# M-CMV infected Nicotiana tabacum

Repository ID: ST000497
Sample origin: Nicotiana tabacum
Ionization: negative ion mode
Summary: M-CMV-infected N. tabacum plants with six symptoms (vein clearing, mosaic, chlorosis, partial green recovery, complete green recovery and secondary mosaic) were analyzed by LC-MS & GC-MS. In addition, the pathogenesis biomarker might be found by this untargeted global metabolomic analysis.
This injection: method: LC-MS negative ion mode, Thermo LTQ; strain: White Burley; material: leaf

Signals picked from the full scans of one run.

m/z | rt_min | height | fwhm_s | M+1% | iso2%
122.1 | 0.21 | 3.4e3 | 22 | - | -
250.4 | 0.21 | 8.2e2 | 3 | - | -
219.0 | 0.56 | 1.8e3 | 2 | - | -
205.1 | 0.56 | 1.5e3 | 2 | - | -
638.3 | 0.56 | 9.5e2 | 2 | - | -
122.1 | 0.56 | 2.7e3 | 7 | - | -
203.0 | 0.59 | 4.6e3 | 1 | - | -
294.7 | 0.59 | 5.5e3 | 2 | - | -
390.1 | 0.59 | 3.7e3 | 3 | - | -
407.4 | 0.60 | 3.6e3 | 1 | - | -
309.1 | 0.61 | 3.3e3 | 1 | - | -
658.6 | 0.61 | 5.5e3 | 3 | - | -
481.9 | 0.62 | 6.4e3 | 3 | - | -
428.9 | 0.62 | 6.4e3 | 3 | - | -
486.8 | 0.62 | 6.3e3 | 2 | - | -
494.1 | 0.62 | 6.1e3 | 3 | - | -
711.7 | 0.62 | 6.0e3 | 5 | - | -
458.0 | 0.62 | 5.9e3 | 3 | - | -
644.7 | 0.62 | 5.3e3 | 4 | - | -
409.9 | 0.62 | 5.2e3 | 2 | - | -
650.1 | 0.62 | 4.7e3 | 2 | - | -
463.0 | 0.62 | 4.5e3 | 2 | - | -
725.5 | 0.62 | 4.5e3 | 3 | - | -
400.1 | 0.62 | 4.0e3 | 2 | - | -
903.4 | 0.62 | 3.9e3 | 3 | - | -
465.6 | 0.62 | 3.9e3 | 4 | - | -
306.9 | 0.63 | 6.6e3 | 4 | - | -
456.8 | 0.63 | 6.5e3 | 5 | - | -
677.7 | 0.63 | 6.4e3 | 2 | - | -
594.8 | 0.63 | 6.4e3 | 3 | - | -
682.7 | 0.63 | 6.3e3 | 4 | - | -
549.7 | 0.63 | 6.3e3 | 5 | - | -
505.8 | 0.63 | 6.1e3 | 2 | - | -
138.9 | 0.63 | 6.0e3 | 2 | - | -
206.0 | 0.63 | 6.0e3 | 2 | - | -
553.8 | 0.63 | 6.0e3 | 3 | - | -
518.9 | 0.63 | 6.0e3 | 3 | - | -
464.9 | 0.63 | 5.9e3 | 2 | - | -
480.8 | 0.63 | 5.9e3 | 2 | - | -
338.9 | 0.63 | 5.9e3 | 3 | - | -
520.0 | 0.63 | 5.7e3 | 4 | - | -
202.9 | 0.63 | 5.6e3 | 3 | - | -
783.8 | 0.63 | 5.5e3 | 5 | - | -
488.0 | 0.63 | 5.4e3 | 3 | - | -
603.7 | 0.63 | 5.4e3 | 3 | - | -
694.7 | 0.63 | 5.0e3 | 6 | - | -
705.0 | 0.63 | 5.0e3 | 3 | - | -
668.1 | 0.63 | 5.0e3 | 3 | - | -
669.3 | 0.63 | 4.9e3 | 3 | - | -
659.9 | 0.63 | 4.8e3 | 5 | - | -
837.0 | 0.63 | 4.7e3 | 5 | - | -
440.9 | 0.63 | 4.7e3 | 7 | - | -
634.4 | 0.63 | 4.7e3 | 4 | - | -
611.8 | 0.63 | 4.7e3 | 4 | - | -
455.9 | 0.63 | 4.7e3 | 3 | - | -
182.0 | 0.63 | 4.6e3 | 1 | - | -
544.7 | 0.63 | 4.4e3 | 4 | - | -
673.7 | 0.63 | 4.3e3 | 4 | - | -
455.0 | 0.63 | 4.1e3 | 3 | - | -
764.8 | 0.63 | 4.1e3 | 3 | - | -
761.4 | 0.63 | 4.0e3 | 4 | - | -
745.3 | 0.63 | 3.9e3 | 3 | - | -
339.9 | 0.63 | 3.8e3 | 3 | - | -
740.7 | 0.63 | 3.5e3 | 7 | - | -
564.1 | 0.63 | 3.2e3 | 8 | - | -
573.7 | 0.63 | 3.1e3 | 3 | - | -
775.7 | 0.63 | 2.9e3 | 2 | - | -
700.8 | 0.63 | 6.4e3 | 2 | - | -
430.7 | 0.63 | 6.2e3 | 3 | - | -
526.7 | 0.63 | 6.2e3 | 2 | - | -
490.8 | 0.63 | 6.1e3 | 3 | - | -
533.9 | 0.63 | 5.9e3 | 3 | - | -
478.8 | 0.63 | 5.9e3 | 3 | - | -
698.9 | 0.63 | 5.9e3 | 2 | - | -
600.7 | 0.63 | 5.8e3 | 2 | - | -
676.7 | 0.63 | 5.8e3 | 3 | - | -
785.3 | 0.63 | 5.8e3 | 4 | - | -
552.7 | 0.63 | 5.8e3 | 3 | - | -
710.7 | 0.63 | 5.8e3 | 2 | - | -
566.8 | 0.63 | 5.7e3 | 4 | - | -
622.6 | 0.63 | 5.6e3 | 3 | - | -
574.6 | 0.63 | 5.5e3 | 3 | - | -
736.7 | 0.63 | 5.4e3 | 3 | 64 | -
662.8 | 0.63 | 5.3e3 | 3 | - | -
640.5 | 0.63 | 5.3e3 | 3 | - | -
656.9 | 0.63 | 5.1e3 | 5 | - | -
492.8 | 0.63 | 5.1e3 | 2 | - | -
606.6 | 0.63 | 5.1e3 | 4 | - | -
726.5 | 0.63 | 5.1e3 | 4 | - | -
666.8 | 0.63 | 5.0e3 | 5 | - | -
590.6 | 0.63 | 5.0e3 | 2 | - | -
738.8 | 0.63 | 4.9e3 | 2 | - | -
612.6 | 0.63 | 4.8e3 | 3 | - | -
771.4 | 0.63 | 4.8e3 | 3 | - | -
670.1 | 0.63 | 4.8e3 | 3 | - | -
358.0 | 0.63 | 4.8e3 | 4 | - | -
707.5 | 0.63 | 4.7e3 | 3 | - | -
766.3 | 0.63 | 4.5e3 | 2 | - | -
643.9 | 0.63 | 4.3e3 | 6 | - | -
808.7 | 0.63 | 4.3e3 | 2 | - | -
768.7 | 0.63 | 4.2e3 | 3 | - | -
810.9 | 0.63 | 4.1e3 | 4 | - | -
613.8 | 0.63 | 4.0e3 | 2 | - | -
762.3 | 0.63 | 4.0e3 | 6 | - | -
877.4 | 0.63 | 3.9e3 | 5 | - | -
563.7 | 0.63 | 3.9e3 | 2 | - | -
584.7 | 0.63 | 3.7e3 | 2 | - | -
906.3 | 0.63 | 3.7e3 | 5 | - | -
542.3 | 0.64 | 6.4e3 | 5 | - | -
312.9 | 0.64 | 6.4e3 | 6 | - | -
536.8 | 0.64 | 6.4e3 | 3 | - | -
846.0 | 0.64 | 6.3e3 | 2 | - | -
695.9 | 0.64 | 6.3e3 | 4 | - | -
758.3 | 0.64 | 6.3e3 | 3 | - | -
522.9 | 0.64 | 6.3e3 | 3 | - | -
592.8 | 0.64 | 6.2e3 | 2 | - | -
507.9 | 0.64 | 6.0e3 | 3 | - | -
610.6 | 0.64 | 5.8e3 | 3 | - | -
698.4 | 0.64 | 5.8e3 | 3 | - | -
664.7 | 0.64 | 5.8e3 | 2 | - | -
580.7 | 0.64 | 5.8e3 | 2 | - | -
452.9 | 0.64 | 5.7e3 | 3 | - | -
321.0 | 0.64 | 5.7e3 | 7 | - | -
272.9 | 0.64 | 5.6e3 | 2 | - | -
752.7 | 0.64 | 5.6e3 | 3 | - | -
492.1 | 0.64 | 5.5e3 | 4 | - | -
728.7 | 0.64 | 5.3e3 | 6 | - | -
732.4 | 0.64 | 5.3e3 | 5 | - | -
651.8 | 0.64 | 5.3e3 | 3 | - | -
650.7 | 0.64 | 5.3e3 | 2 | - | -
657.8 | 0.64 | 5.2e3 | 3 | - | -
562.9 | 0.64 | 5.1e3 | 2 | - | -
744.5 | 0.64 | 4.9e3 | 5 | - | -
386.7 | 0.64 | 4.9e3 | 2 | - | -
660.5 | 0.64 | 4.9e3 | 3 | - | -
661.9 | 0.64 | 4.9e3 | 6 | - | -
777.5 | 0.64 | 4.9e3 | 5 | - | -
722.8 | 0.64 | 4.8e3 | 4 | - | -
675.8 | 0.64 | 4.8e3 | 3 | - | -
596.8 | 0.64 | 4.8e3 | 3 | - | -
760.6 | 0.64 | 4.7e3 | 3 | - | -
524.7 | 0.64 | 4.6e3 | 3 | - | -
626.6 | 0.64 | 4.6e3 | 2 | - | -
784.6 | 0.64 | 4.5e3 | 6 | - | -
797.8 | 0.64 | 4.5e3 | 5 | - | -
786.9 | 0.64 | 4.4e3 | 7 | - | -
791.9 | 0.64 | 4.3e3 | 5 | - | -
687.9 | 0.64 | 4.2e3 | 6 | - | -
686.6 | 0.64 | 4.2e3 | 3 | - | -
902.1 | 0.64 | 4.1e3 | 2 | - | -
614.7 | 0.64 | 4.0e3 | 3 | - | -
407.0 | 0.64 | 4.0e3 | 4 | - | -
463.9 | 0.64 | 3.7e3 | 5 | - | -
450.9 | 0.64 | 3.7e3 | 3 | - | -
429.8 | 0.64 | 3.6e3 | 3 | - | -
888.9 | 0.64 | 3.3e3 | 4 | - | -
618.6 | 0.65 | 5.9e3 | 2 | - | -
835.8 | 0.65 | 5.8e3 | 4 | - | -
597.9 | 0.65 | 5.7e3 | 3 | - | -
586.5 | 0.65 | 5.7e3 | 2 | - | -
648.8 | 0.65 | 5.6e3 | 4 | - | -
696.5 | 0.65 | 5.5e3 | 3 | - | -
484.8 | 0.65 | 5.2e3 | 6 | - | -
674.7 | 0.65 | 4.9e3 | 3 | - | -
796.4 | 0.65 | 4.9e3 | 4 | - | -
687.3 | 0.65 | 4.7e3 | 5 | - | -
478.0 | 0.65 | 4.5e3 | 3 | - | -
585.8 | 0.65 | 4.0e3 | 3 | - | -
671.5 | 0.65 | 3.8e3 | 3 | - | -
806.1 | 0.65 | 3.7e3 | 5 | - | -
466.0 | 0.65 | 3.6e3 | 4 | - | -
858.3 | 0.65 | 3.5e3 | 2 | - | -
837.6 | 0.65 | 3.0e3 | 3 | - | -
688.8 | 0.65 | 6.6e3 | 5 | - | -
560.0 | 0.65 | 6.3e3 | 5 | - | -
263.9 | 0.65 | 5.6e3 | 2 | - | -
772.0 | 0.65 | 5.4e3 | 2 | - | -
759.6 | 0.65 | 5.4e3 | 5 | - | -
654.9 | 0.65 | 4.9e3 | 2 | - | -
672.6 | 0.65 | 4.8e3 | 4 | - | -
739.8 | 0.65 | 4.4e3 | 3 | - | -
776.5 | 0.65 | 4.3e3 | 5 | - | -
805.5 | 0.65 | 4.3e3 | 3 | - | -
842.5 | 0.65 | 4.0e3 | 4 | - | -
789.8 | 0.65 | 4.0e3 | 3 | - | -
969.0 | 0.65 | 3.6e3 | 3 | - | -
276.0 | 0.65 | 3.4e3 | 5 | - | -
844.3 | 0.65 | 2.9e3 | 4 | - | -
385.1 | 0.66 | 5.7e3 | 2 | - | -
470.1 | 0.66 | 5.4e3 | 6 | - | -
821.8 | 0.66 | 5.0e3 | 3 | 73 | -
795.3 | 0.66 | 4.8e3 | 5 | - | -
610.1 | 0.66 | 4.7e3 | 2 | - | -
817.9 | 0.66 | 4.6e3 | 4 | - | -
279.9 | 0.66 | 4.4e3 | 5 | - | -
759.3 | 0.66 | 3.3e3 | 4 | - | -
886.2 | 0.66 | 3.2e3 | 4 | - | -
893.2 | 0.66 | 3.1e3 | 3 | - | -
812.6 | 0.66 | 2.8e3 | 2 | - | -
308.1 | 0.67 | 6.5e3 | 2 | - | -
